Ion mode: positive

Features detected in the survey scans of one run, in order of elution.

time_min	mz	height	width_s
10.13	102.007	1.0e1	21
10.15	139.990	3.8e1	5
10.15	154.969	3.5e1	22
10.15	112.961	2.7e1	9
10.17	306.892	1.4e1	15
10.19	187.926	2.6e1	16
10.19	106.906	1.2e1	30
10.19	302.850	9.1e0	8
10.19	263.891	7.1e0	15
10.20	153.960	2.1e1	22
10.20	109.972	1.5e1	21
10.20	303.880	1.3e1	9
10.20	103.961	1.2e1	21
10.22	332.278	4.2e1	8
10.22	121.102	3.0e1	11
10.22	114.962	2.9e1	8
10.22	149.132	1.9e1	12
10.22	126.964	1.5e1	9
10.22	109.100	1.5e1	12
10.22	350.249	1.3e1	8
10.24	209.189	5.5e1	19
10.24	297.241	4.9e1	15
10.24	140.996	4.7e1	7
10.24	245.879	2.7e1	10
10.24	107.087	2.2e1	5
10.24	157.998	2.0e1	11
10.24	110.016	6.0e0	7
10.25	112.959	4.1e1	18
10.25	162.990	2.2e1	11
10.25	366.152	7.1e0	7
10.27	185.985	2.3e1	19
10.27	181.924	2.2e1	5
10.27	267.902	1.9e1	9
10.27	111.118	1.7e1	9
10.27	417.178	1.6e1	10
10.27	297.082	1.6e1	12
10.27	213.887	1.4e1	7
10.27	164.986	1.0e1	6
10.29	100.958	2.8e1	20
10.29	258.890	2.1e1	8
10.29	111.972	1.3e1	7
10.29	259.852	9.0e0	7
10.29	101.935	6.1e0	5
10.30	155.007	1.1e1	9
10.30	183.925	1.0e1	5
10.32	244.888	1.5e1	18
10.32	189.925	1.4e1	13
10.32	353.265	1.2e1	8
10.32	367.639	8.1e0	7
10.34	153.128	3.1e1	20
10.34	185.924	2.7e1	23
10.34	178.989	1.9e1	36
10.34	142.963	1.9e1	17
10.34	161.974	1.1e1	10
10.34	107.085	1.0e1	6
10.34	165.985	9.6e0	14
10.36	376.303	4.0e1	13
10.36	142.994	2.3e1	13
10.36	367.145	2.1e1	13
10.36	149.938	1.4e1	5
10.39	102.008	8.1e0	15
10.41	182.962	3.9e1	55
10.41	119.960	2.0e1	19
10.41	108.907	6.1e0	8
10.42	114.965	3.0e1	10
10.42	128.951	2.5e1	32
10.42	429.192	2.0e1	9
10.42	460.221	1.9e1	7
10.42	189.929	1.6e1	11
10.42	306.893	1.4e1	9
10.42	100.226	1.1e1	10
10.42	100.568	7.1e0	8
10.44	125.968	2.6e1	7
10.46	181.929	1.5e1	5
10.46	295.887	1.4e1	10
10.46	262.874	7.1e0	5
10.46	171.148	7.1e0	9
10.46	102.088	6.1e0	7
10.46	362.805	5.1e0	6
10.49	211.431	1.1e1	15
10.51	518.320	4.2e1	8
10.51	128.034	7.9e0	13
10.53	358.785	5.8e0	5
10.54	181.123	2.1e1	11
10.54	223.988	1.4e1	43
10.54	142.957	1.3e1	7
10.54	110.014	1.1e1	11
10.56	109.968	1.5e1	12
10.58	354.283	3.2e1	9
10.58	108.515	1.8e1	7
10.58	199.180	1.0e1	9
10.59	101.071	2.1e1	19
10.59	158.003	1.3e1	7
10.59	420.789	5.1e0	9
10.61	112.959	2.9e1	11
10.61	113.015	1.6e1	15
10.61	111.974	1.4e1	11
10.61	281.055	1.3e1	11
10.61	161.967	8.1e0	7
10.63	189.930	1.1e1	9
10.64	184.927	2.8e1	17
10.64	244.883	1.6e1	18
10.66	154.967	3.3e1	58
10.66	245.878	3.2e1	21
10.66	272.882	1.2e1	9
10.68	142.989	3.0e1	15
10.68	118.963	1.1e1	17
10.68	171.148	9.1e0	9
10.68	100.397	5.1e0	9
10.70	135.970	2.1e1	9
10.70	119.956	1.4e1	14
10.70	126.967	1.2e1	9
10.70	159.966	1.2e1	17
10.70	211.428	7.1e0	11
10.70	165.987	5.1e0	8
10.71	111.518	2.4e1	11
10.71	103.959	1.3e1	6
10.71	291.880	1.3e1	12
10.71	100.910	6.1e0	14
10.73	111.521	2.2e1	17
10.75	518.318	3.1e1	6
10.75	155.006	1.3e1	15
10.75	359.781	6.1e0	8
10.76	181.925	2.1e1	19
10.76	185.984	2.1e1	18
10.76	174.955	7.1e0	7
10.78	114.964	3.3e1	23
10.78	125.968	2.9e1	9
10.78	149.934	2.5e1	24
10.78	304.297	1.1e1	8
10.78	109.516	7.1e0	7
10.80	187.923	2.9e1	40
10.80	186.920	1.1e1	12
10.80	105.959	5.1e0	11
10.81	250.866	1.2e1	10
10.83	142.993	2.1e1	11
10.83	242.884	1.4e1	8
10.83	410.780	8.3e0	6
10.85	297.084	3.2e1	9
10.85	281.050	2.7e1	9
10.85	299.078	1.0e1	10
10.85	377.818	5.1e0	12
10.87	137.964	4.7e1	84
10.87	245.882	4.3e1	21
10.87	125.962	2.4e1	20
10.87	181.929	2.1e1	16
10.87	124.960	2.0e1	15
10.87	185.921	1.6e1	9
10.88	189.932	1.1e1	8
10.88	177.061	4.1e0	12
10.90	116.971	1.3e1	13
10.90	247.880	9.1e0	11
10.90	100.789	5.2e0	8
10.92	142.985	2.8e1	12
10.92	260.882	1.2e1	5
10.92	100.582	4.7e0	7
10.93	244.887	1.7e1	11
10.93	158.001	1.3e1	10
10.93	391.798	7.1e0	9
10.95	185.926	2.3e1	15
10.95	153.963	1.7e1	6
10.95	149.932	1.7e1	7
10.95	190.928	5.1e0	8
10.97	186.962	5.5e1	6
10.97	184.926	2.0e1	13
10.97	313.903	1.6e1	6
10.98	135.971	2.3e1	25
10.98	144.960	1.3e1	9
10.98	126.970	1.2e1	10
11.00	284.920	1.5e1	6
11.00	147.950	1.2e1	6
11.00	100.732	1.0e1	8
11.00	100.331	8.8e0	10
11.02	153.130	1.3e1	12
11.02	155.968	7.1e0	6
11.02	122.962	5.1e0	6
11.04	189.926	1.3e1	15
11.04	146.959	1.2e1	11
11.04	179.065	9.1e0	17
11.04	215.888	8.1e0	8
11.04	110.015	5.1e0	10
11.05	103.962	1.5e1	15
11.05	111.970	1.3e1	19
11.05	144.982	1.0e1	16
11.07	430.885	4.4e1	8
11.07	119.960	1.9e1	20
11.07	153.959	1.5e1	7
11.09	158.004	1.3e1	10
11.09	101.234	6.1e0	13
11.10	244.883	1.6e1	11
11.10	250.861	1.6e1	24
11.12	114.963	3.3e1	6
11.12	306.886	1.2e1	10
11.15	128.953	2.5e1	44
11.15	187.980	1.2e1	11
11.15	281.048	1.1e1	10
11.17	142.990	3.0e1	32
11.17	101.071	2.5e1	44
11.17	185.982	1.8e1	13
11.17	256.917	1.1e1	13
11.17	157.999	8.1e0	10
11.17	259.856	7.1e0	8
11.19	130.967	2.2e1	54
11.19	184.927	2.1e1	7
11.19	179.071	1.0e1	15
11.21	187.926	3.1e1	24
11.21	200.198	1.7e1	8
11.21	215.884	1.0e1	10
11.22	124.958	1.5e1	22
11.22	242.890	1.4e1	10
11.22	100.448	9.1e0	15
11.24	118.963	1.4e1	12
11.24	128.031	6.1e0	10
11.26	185.926	2.3e1	12
11.26	126.964	9.1e0	13
11.26	131.970	7.1e0	10
11.26	100.233	6.6e0	11
11.27	456.675	2.9e1	6
11.27	159.971	1.4e1	5
11.27	102.961	9.1e0	7
11.29	181.925	1.8e1	28
11.29	119.958	1.5e1	9
11.29	102.954	9.1e0	7
11.31	106.905	1.4e1	7
11.31	257.850	7.6e0	8
11.32	112.965	2.8e1	7
11.32	125.965	2.5e1	35
11.32	153.962	1.8e1	12
11.34	242.883	1.5e1	8
11.34	304.854	8.1e0	5
11.34	353.275	6.1e0	8
11.36	140.994	5.7e1	28
11.36	111.968	1.4e1	7
11.36	189.924	1.4e1	11
11.36	153.127	1.3e1	15
11.36	144.987	1.2e1	8
11.36	487.697	5.1e0	8
11.38	239.889	9.1e0	9
11.38	101.409	7.1e0	12
11.38	217.884	6.3e0	6
11.39	244.887	2.2e1	16
11.39	158.005	1.1e1	12
11.41	313.908	1.0e1	6
11.41	155.000	7.1e0	6
11.43	187.924	2.9e1	12
11.43	159.966	1.1e1	6
11.44	188.982	1.0e1	7
11.44	100.256	8.3e0	10
11.44	102.092	8.1e0	16
11.46	111.521	3.4e1	7
11.46	113.017	2.3e1	6
11.46	297.087	1.4e1	9
11.48	108.962	1.8e1	46
11.48	178.993	1.4e1	18
11.48	128.034	1.0e1	31
11.49	153.960	1.6e1	21
11.49	102.007	1.3e1	14
11.49	248.863	1.0e1	7
11.49	260.886	8.1e0	12
11.49	366.330	5.1e0	8
11.51	241.887	5.4e1	8
11.53	147.934	2.8e1	15
11.53	135.971	2.4e1	35
11.53	149.933	1.8e1	18
11.53	124.963	1.7e1	15
11.53	396.331	8.1e0	11
11.55	112.516	1.5e1	9
11.55	109.513	8.1e0	18
11.56	100.956	2.6e1	22
11.56	116.966	1.6e1	8
11.56	389.802	1.1e1	7
11.56	286.906	1.0e1	9
11.60	133.975	5.8e1	44
11.60	182.961	3.8e1	22
11.60	187.923	2.3e1	6
11.60	119.957	1.7e1	18
11.60	126.967	1.3e1	17
11.60	118.962	1.1e1	6
11.61	102.128	1.1e1	8
11.61	149.022	7.1e0	10
11.63	313.911	1.6e1	15
11.63	130.967	1.3e1	22
11.63	272.888	1.2e1	7
11.66	140.954	4.5e1	24
11.66	125.968	1.9e1	16
11.66	109.971	1.1e1	14
11.68	652.245	1.7e1	8
11.68	149.938	1.4e1	12
11.70	187.927	2.3e1	8
11.70	653.260	2.2e1	12
11.70	185.986	1.6e1	36
11.70	124.958	1.4e1	9
11.70	298.082	8.1e0	9
11.72	245.879	4.3e1	29
11.73	154.968	2.7e1	16
11.73	260.885	1.3e1	7
11.73	391.805	1.0e1	5
11.75	284.909	1.8e1	12
11.77	153.126	1.1e1	13
11.77	171.148	1.0e1	8
11.77	308.884	8.1e0	8
11.77	282.903	7.1e0	9
11.78	111.519	3.4e1	6
11.78	297.078	1.7e1	10
11.78	112.515	1.4e1	7
11.78	109.967	1.2e1	7
11.80	100.958	3.8e1	39
11.80	128.032	1.4e1	13
11.80	295.887	9.1e0	6
11.82	165.983	1.3e1	22
11.83	244.884	1.9e1	13
11.85	158.963	5.9e1	11
11.85	187.922	2.4e1	12
11.85	108.517	1.7e1	21
11.85	181.923	1.6e1	9
11.85	183.924	1.4e1	6
11.85	178.992	1.0e1	7
11.85	179.067	8.1e0	17
11.87	140.956	4.4e1	16
11.87	704.524	2.9e1	11
11.87	111.969	9.1e0	6
11.89	223.988	1.5e1	21
11.89	112.519	1.0e1	6
11.89	124.958	9.1e0	6
11.90	245.876	4.3e1	11
11.90	313.902	1.7e1	8
11.90	103.962	1.5e1	8
11.92	101.071	2.3e1	27
11.92	267.895	1.3e1	19
11.94	125.965	2.0e1	14
11.94	118.963	1.3e1	12
11.94	295.887	1.1e1	7
11.95	248.862	9.1e0	7
11.97	616.455	4.2e1	12
11.97	660.494	3.1e1	5
11.97	270.884	7.1e0	7
11.99	244.885	2.5e1	4
11.99	284.331	1.8e1	4
11.99	124.960	1.6e1	18
11.99	142.965	1.5e1	11
12.00	102.010	8.6e0	10
12.02	184.926	2.0e1	13
12.02	108.961	1.2e1	8
12.04	242.887	1.7e1	14
12.04	246.880	1.3e1	9
12.04	165.986	9.1e0	6
12.06	440.358	5.5e1	8
12.06	498.401	1.9e1	11
12.06	297.087	1.8e1	19
12.06	108.514	1.7e1	51
12.06	102.088	7.8e0	4
12.06	225.882	5.1e0	11
12.07	187.926	3.2e1	12
12.07	149.935	2.3e1	16
12.07	410.341	1.9e1	14
12.07	441.368	1.7e1	7
12.07	102.128	1.2e1	6
12.09	454.365	2.0e1	11
12.09	423.331	1.7e1	8
12.09	352.303	1.3e1	9
12.11	396.331	2.8e1	8
12.11	153.961	1.5e1	15
12.11	599.430	1.3e1	9
12.11	424.356	1.3e1	6
12.11	106.906	7.1e0	13
12.12	125.965	2.0e1	10
12.12	112.516	1.5e1	13
12.14	101.069	2.8e1	14
12.14	187.923	2.6e1	15
12.14	454.290	2.4e1	4
12.14	335.275	1.9e1	7
12.14	144.989	1.6e1	9
12.14	366.320	1.2e1	8
12.16	140.953	4.7e1	10
12.16	295.892	1.1e1	7
12.16	146.957	1.1e1	6
12.16	171.146	7.1e0	13
12.16	485.385	6.1e0	8
12.19	496.336	5.6e1	8
12.19	497.347	1.3e1	7
12.19	426.203	7.1e0	6
12.21	133.976	4.3e1	7
12.21	181.923	1.7e1	13
12.21	284.913	1.7e1	7
12.21	153.959	1.5e1	15
12.21	158.008	1.4e1	7
12.21	102.008	1.3e1	6
12.21	427.712	1.2e1	6
12.21	144.959	8.1e0	8
12.23	245.882	4.6e1	24
12.23	256.909	1.5e1	23
12.23	246.881	1.3e1	8
12.23	142.958	1.1e1	7
12.24	187.926	2.8e1	17
12.24	112.960	2.7e1	10
12.24	116.961	1.4e1	6
12.24	100.451	1.0e1	8
12.24	127.972	4.1e0	8
12.26	119.960	1.7e1	20
12.26	313.907	1.4e1	9
